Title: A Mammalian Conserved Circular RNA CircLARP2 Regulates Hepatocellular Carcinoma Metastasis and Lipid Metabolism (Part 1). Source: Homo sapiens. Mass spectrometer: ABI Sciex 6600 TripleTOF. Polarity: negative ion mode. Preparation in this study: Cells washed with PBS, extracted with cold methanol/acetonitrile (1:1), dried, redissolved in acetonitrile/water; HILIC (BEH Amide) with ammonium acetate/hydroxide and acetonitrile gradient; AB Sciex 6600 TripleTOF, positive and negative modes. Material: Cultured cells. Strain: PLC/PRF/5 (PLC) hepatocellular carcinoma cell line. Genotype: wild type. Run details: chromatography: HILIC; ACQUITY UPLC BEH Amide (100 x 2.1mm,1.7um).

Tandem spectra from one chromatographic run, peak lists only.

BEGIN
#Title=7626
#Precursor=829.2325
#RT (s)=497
MZ;Relative intensity
280.0364;100.00
646.1655;30.10
242.0769;27.91
168.0441;22.79
96.9692;21.63
628.1410;8.34
646.1263;8.26
78.9605;6.71
445.0874;6.71
463.0880;6.71
281.0366;3.35
647.1839;3.35
END

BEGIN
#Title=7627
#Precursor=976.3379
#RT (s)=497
MZ;Relative intensity
976.3328;100.00
280.0364;19.64
958.3102;8.53
861.3207;3.66
96.9733;2.44
194.9420;2.44
242.0835;2.44
311.0966;2.44
463.0941;2.44
611.1423;2.44
646.1620;2.44
813.2346;2.44
78.9580;1.22
427.0690;1.22
600.2699;1.22
611.1041;1.22
793.1447;1.22
826.2532;1.22
861.2795;1.22
884.7905;1.22
914.3196;1.22
959.2761;1.22
END

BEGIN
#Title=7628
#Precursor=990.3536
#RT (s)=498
MZ;Relative intensity
990.3535;100.00
976.3372;15.59
976.2933;10.25
280.0388;5.16
972.3328;5.16
646.1834;2.58
958.3276;2.58
972.3547;2.58
976.2626;2.58
977.3385;2.58
END

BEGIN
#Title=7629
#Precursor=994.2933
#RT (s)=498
MZ;Relative intensity
994.2974;100.00
811.2203;71.53
628.1445;31.88
812.2412;11.85
990.3402;8.89
976.2933;5.92
990.3093;5.92
96.9678;2.96
176.9328;2.96
445.0904;2.96
629.1804;2.96
711.0195;2.96
808.6251;2.96
811.0363;2.96
812.1971;2.96
812.2532;2.96
972.3240;2.96
976.3635;2.96
990.6807;2.96
990.9904;2.96
991.2469;2.96
992.5834;2.96
END

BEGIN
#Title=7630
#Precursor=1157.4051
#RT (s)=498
MZ;Relative intensity
1097.3676;100.00
994.2929;55.71
1097.4280;47.66
811.2404;21.14
1038.2969;21.14
425.0620;14.10
811.1963;14.10
855.2612;14.10
914.2856;14.10
914.3154;14.10
1098.3871;14.10
194.9381;7.05
425.1025;7.05
628.1481;7.05
811.1563;7.05
855.2242;7.05
974.1651;7.05
974.2484;7.05
994.1910;7.05
995.2413;7.05
1096.1576;7.05
1096.2413;7.05
END

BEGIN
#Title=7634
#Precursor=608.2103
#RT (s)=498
MZ;Relative intensity
168.0441;100.00
242.0856;62.16
59.0139;18.20
78.9629;8.73
425.0677;6.98
425.0851;5.24
445.0992;5.24
96.9719;3.49
122.9818;3.49
202.9525;3.49
280.0316;3.49
282.0339;3.49
306.0809;3.49
END

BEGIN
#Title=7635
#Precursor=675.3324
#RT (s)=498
MZ;Relative intensity
168.0404;100.00
242.0834;42.38
675.3224;36.89
560.2940;19.78
122.9833;6.59
280.0293;6.59
304.0586;6.59
386.9767;6.59
608.0476;6.59
608.0788;6.59
657.3251;6.59
END

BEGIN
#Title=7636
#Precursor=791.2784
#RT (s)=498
MZ;Relative intensity
628.1550;100.00
242.0812;70.85
445.0844;32.96
168.0404;32.74
306.0367;18.40
548.1802;18.40
122.9849;13.81
351.1236;13.81
489.1156;13.81
202.9505;9.20
351.0972;9.20
365.1070;9.20
425.0706;9.20
463.0879;9.20
608.2036;9.20
629.1450;9.20
78.9554;4.60
169.0437;4.60
241.0592;4.60
243.0770;4.60
280.0222;4.60
350.9972;4.60
END

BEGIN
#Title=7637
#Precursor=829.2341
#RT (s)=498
MZ;Relative intensity
280.0387;100.00
96.9678;40.84
646.1690;23.39
463.0940;13.60
628.1655;12.61
628.1444;7.98
242.0834;6.67
242.0681;4.00
445.0933;4.00
829.2244;4.00
END

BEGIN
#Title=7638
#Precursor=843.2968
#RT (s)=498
MZ;Relative intensity
280.0340;100.00
843.3040;17.41
194.9499;13.06
646.1725;13.06
745.1249;13.06
96.9747;8.70
194.9381;8.70
380.0095;8.70
463.1151;8.70
646.1547;8.70
745.1556;8.70
176.9384;4.35
281.0389;4.35
294.0573;4.35
379.0049;4.35
380.0260;4.35
563.0480;4.35
628.1691;4.35
646.1333;4.35
664.2204;4.35
829.2203;4.35
829.2405;4.35
END

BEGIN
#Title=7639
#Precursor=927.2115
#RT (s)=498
MZ;Relative intensity
829.2284;100.00
194.9459;99.85
744.1395;63.87
646.1440;55.52
280.0340;52.34
176.9384;41.75
378.0180;30.13
561.0593;24.11
927.2087;24.11
628.1655;18.08
726.1309;18.08
78.9592;12.05
745.1479;12.05
96.9650;6.03
176.9235;6.03
359.9861;6.03
463.0879;6.03
543.0535;6.03
543.0732;6.03
562.0515;6.03
562.0815;6.03
581.0340;6.03
END

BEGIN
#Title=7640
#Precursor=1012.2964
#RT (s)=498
MZ;Relative intensity
829.2203;100.00
1012.3003;62.06
646.1690;57.42
280.0316;33.42
811.2322;29.96
628.1761;13.77
628.1374;9.89
96.9719;7.42
830.2524;7.42
994.2661;7.42
811.1722;7.35
194.9459;4.94
812.1890;4.94
830.2039;4.94
994.2927;4.94
829.1434;4.89
END

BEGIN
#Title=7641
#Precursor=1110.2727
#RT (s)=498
MZ;Relative intensity
927.2001;100.00
1110.2706;98.29
1012.2869;94.19
829.2203;66.11
280.0387;35.50
646.1654;22.25
744.1356;22.25
726.1233;16.69
909.1771;16.69
1013.2975;16.69
96.9719;11.13
194.9459;11.13
194.9597;11.13
561.0892;11.13
628.1339;11.13
646.1904;11.13
830.2160;11.13
909.2068;11.13
928.1931;11.13
1050.2159;11.13
378.0016;5.56
463.1030;5.56
END

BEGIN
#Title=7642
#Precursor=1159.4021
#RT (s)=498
MZ;Relative intensity
976.3239;100.00
194.9440;70.61
646.1511;52.93
1099.3605;52.93
176.9365;35.30
829.2244;35.30
976.1965;35.30
1012.3047;35.30
1040.3079;35.30
1099.4210;35.30
96.9664;17.65
280.0363;17.65
811.1962;17.65
927.1744;17.65
927.2300;17.65
976.3809;17.65
977.2724;17.65
977.3339;17.65
996.2432;17.65
996.3098;17.65
1012.2556;17.65
1097.3254;17.65
END

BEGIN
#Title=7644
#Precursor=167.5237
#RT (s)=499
MZ;Relative intensity
78.9617;100.00
62.9682;3.71
END

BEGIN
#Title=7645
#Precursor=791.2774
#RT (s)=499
MZ;Relative intensity
78.9579;100.00
628.1444;92.53
242.0791;62.40
306.0465;32.32
168.0441;25.24
445.0903;15.15
122.9833;5.05
202.9405;5.05
202.9545;5.05
243.0770;5.05
262.0162;5.05
306.0219;5.05
307.0404;5.05
351.0999;5.05
365.1258;5.05
425.0764;5.05
425.1314;5.05
426.0213;5.05
445.0636;5.05
548.1704;5.05
608.1967;5.05
646.1404;5.05
END

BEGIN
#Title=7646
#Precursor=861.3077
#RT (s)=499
MZ;Relative intensity
861.3041;100.00
242.0769;72.12
306.0416;36.06
628.1550;36.06
843.2795;36.06
168.0423;18.03
280.0363;18.03
425.0706;18.03
548.1704;18.03
586.2277;18.03
628.1268;18.03
628.1726;18.03
678.2286;18.03
END

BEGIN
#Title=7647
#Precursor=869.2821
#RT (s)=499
MZ;Relative intensity
402.9914;100.00
687.0247;100.00
740.1699;100.00
861.3041;100.00
END

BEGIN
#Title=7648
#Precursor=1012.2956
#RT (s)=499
MZ;Relative intensity
829.2405;100.00
1012.2958;49.54
280.0363;26.27
646.1654;25.29
811.2162;19.57
628.1514;12.01
96.9678;7.21
463.1000;4.81
628.1761;4.81
647.1552;4.81
830.2079;4.81
869.2773;4.81
994.2839;4.81
994.3193;4.81
END

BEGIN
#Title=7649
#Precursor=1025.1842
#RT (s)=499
MZ;Relative intensity
927.1830;100.00
744.1280;81.30
829.2284;41.33
646.1619;24.80
726.1082;24.80
744.1356;24.80
744.1433;24.80
842.0844;24.80
842.1047;24.80
96.9692;16.54
176.9365;16.54
194.9361;16.54
280.0316;16.54
561.0626;16.54
811.2042;16.54
829.1839;16.54
1012.3182;16.54
1025.1808;16.54
378.0235;8.27
628.1479;8.27
646.1368;8.27
800.2517;8.27
END

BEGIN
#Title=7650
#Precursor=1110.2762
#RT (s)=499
MZ;Relative intensity
1110.2847;100.00
1012.2958;85.60
927.2130;68.26
194.9459;25.29
744.1088;14.06
744.1356;13.42
829.2365;12.76
909.1898;12.54
726.1195;11.45
280.0363;9.16
909.1686;9.16
176.9347;6.87
811.2362;6.87
378.0208;4.58
646.1476;4.58
947.1246;4.58
1013.2527;4.58
1013.2841;4.58
1050.1976;4.58
1050.2615;4.58
1092.2391;4.58
END

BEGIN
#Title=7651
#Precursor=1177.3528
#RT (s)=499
MZ;Relative intensity
1177.3503;100.00
994.2883;51.22
829.2284;10.14
927.2172;10.14
994.2263;10.14
1110.2987;10.14
96.9664;5.07
194.9440;5.07
628.1444;5.07
744.1472;5.07
811.1882;5.07
811.2162;5.07
905.1904;5.07
909.2237;5.07
927.1916;5.07
993.1588;5.07
994.1864;5.07
995.2899;5.07
1012.2824;5.07
1110.2332;5.07
1110.3269;5.07
1110.3831;5.07
END

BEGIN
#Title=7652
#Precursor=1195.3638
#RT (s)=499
MZ;Relative intensity
1012.2869;100.00
994.2706;35.58
829.2162;17.79
829.2689;14.24
280.0434;10.68
811.1882;10.68
811.2202;10.68
829.1758;10.68
1013.3064;10.68
96.9664;7.12
646.1619;7.12
1009.1063;7.12
1026.2969;7.12
1177.3118;7.12
1177.3503;7.12
1178.3341;7.12
194.9479;3.56
811.2522;3.56
935.2055;3.56
994.2263;3.56
994.3459;3.56
1012.1930;3.56
END

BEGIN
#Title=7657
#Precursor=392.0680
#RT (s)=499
MZ;Relative intensity
65.8494;100.00
78.9580;100.00
392.0658;100.00
END

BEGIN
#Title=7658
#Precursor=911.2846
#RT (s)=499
MZ;Relative intensity
911.2847;100.00
827.2516;56.98
485.1494;45.17
827.2920;44.95
179.0531;36.13
341.1119;36.13
323.0865;27.10
341.1249;18.07
413.1305;18.07
467.1399;18.07
748.0972;18.07
827.2071;18.07
851.2228;18.07
96.9651;9.03
161.0457;9.03
263.0728;9.03
383.1003;9.03
425.1143;9.03
467.1156;9.03
486.1558;9.03
503.1465;9.03
503.1686;9.03
END

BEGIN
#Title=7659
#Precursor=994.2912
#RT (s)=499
MZ;Relative intensity
994.2979;100.00
811.2087;81.20
628.1801;34.35
628.1589;25.76
280.0224;17.18
811.1768;17.18
827.3000;17.18
911.2550;17.18
911.3102;17.18
323.0840;8.59
341.1015;8.59
425.1143;8.59
485.1401;8.59
654.1197;8.59
722.1309;8.59
811.2688;8.59
827.2637;8.59
992.6813;8.59
END

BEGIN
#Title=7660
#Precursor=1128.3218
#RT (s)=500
MZ;Relative intensity
1128.3138;100.00
1124.7389;3.24
929.2943;2.59
194.9480;1.30
628.1519;1.30
827.2758;1.30
1110.3276;1.30
1124.7908;1.30
628.0745;0.65
811.2408;0.65
869.2737;0.65
911.2465;0.65
912.2818;0.65
930.3054;0.65
945.2192;0.65
994.2758;0.65
994.3245;0.65
1027.2521;0.65
1036.8400;0.65
1125.5166;0.65
1125.7571;0.65
END

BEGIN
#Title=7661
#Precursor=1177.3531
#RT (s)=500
MZ;Relative intensity
1177.3561;100.00
994.2979;30.52
1128.3091;18.18
811.1927;9.09
1128.3704;9.09
811.2528;4.54
929.3028;4.54
994.1251;4.54
994.3378;4.54
END

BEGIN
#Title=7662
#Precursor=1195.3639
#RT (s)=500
MZ;Relative intensity
1195.3600;100.00
1012.3010;69.43
829.2411;14.42
994.2758;11.71
994.3068;9.15
811.2007;6.51
1177.3754;6.51
78.9605;3.26
96.9665;3.26
628.1589;3.26
646.1552;3.26
811.2368;3.26
994.1960;3.26
1013.2580;3.26
1013.3161;3.26
1135.3527;3.26
1136.2855;3.26
1177.2982;3.26
END

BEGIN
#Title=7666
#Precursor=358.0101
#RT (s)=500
MZ;Relative intensity
78.9593;100.00
96.9651;60.01
174.9350;20.00
END
